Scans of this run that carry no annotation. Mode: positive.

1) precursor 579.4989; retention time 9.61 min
strong (>30%): 579.4973
medium (5-30%): 268.3032 309.2820 524.5032 269.3080 147.1165 312.3243 577.3907 135.1153 562.5917 282.2834 393.2231
weak (<5%): 182.0847 563.5822

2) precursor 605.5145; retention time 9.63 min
strong (>30%): 605.5142
weak (<5%): 603.4502 310.3108 109.1030 603.3552

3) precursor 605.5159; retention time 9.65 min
strong (>30%): 605.5145
weak (<5%): 603.4333 603.4813 603.5471 334.2410 602.5334

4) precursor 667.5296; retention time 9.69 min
strong (>30%): 667.5328
medium (5-30%): 262.2562 650.6136 665.5485 133.1027 149.1335 280.2676 311.2952 651.6159 623.5390 632.5978 209.0793 423.3660 385.2718

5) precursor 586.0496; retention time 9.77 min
strong (>30%): 558.0209 586.0508
medium (5-30%): 559.0195 475.9997 247.2446 413.9743 455.9914 393.9727 308.3010 109.1025 309.2797 157.1195 298.3067 269.9392

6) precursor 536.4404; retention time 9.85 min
strong (>30%): 282.2819
medium (5-30%): 283.2841 299.3092 281.2961 318.7944 381.8008 408.7892 336.8037 363.7937 133.1012 119.0876 453.7902 107.0829 109.1037

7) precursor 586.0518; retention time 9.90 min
strong (>30%): 558.0181 586.0489
medium (5-30%): 559.0266 455.9968 475.9944 583.3101 393.9718 309.1689 413.9780 165.0535 137.1335 310.3176 109.0738
weak (<5%): 183.0678

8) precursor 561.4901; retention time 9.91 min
strong (>30%): 310.3130 282.2832
medium (5-30%): 327.3396 561.4892 281.2974 299.3066 309.3287 311.3197 283.2833 209.1214
weak (<5%): 559.5204 237.1139 558.5178 296.2978

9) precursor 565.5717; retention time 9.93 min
strong (>30%): 310.3135 282.2823
medium (5-30%): 299.3091 311.3168 327.3396 283.2846 281.2975 309.3279 565.5682 328.3416 562.4907
weak (<5%): 300.3090 312.3172 209.1163

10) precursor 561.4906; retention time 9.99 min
strong (>30%): 561.4883 282.2797 310.3133 559.5176
medium (5-30%): 327.3411 281.2995 311.3200 559.3898 309.3335 299.3065 559.4393 559.1342
weak (<5%): 90.9773 181.0863
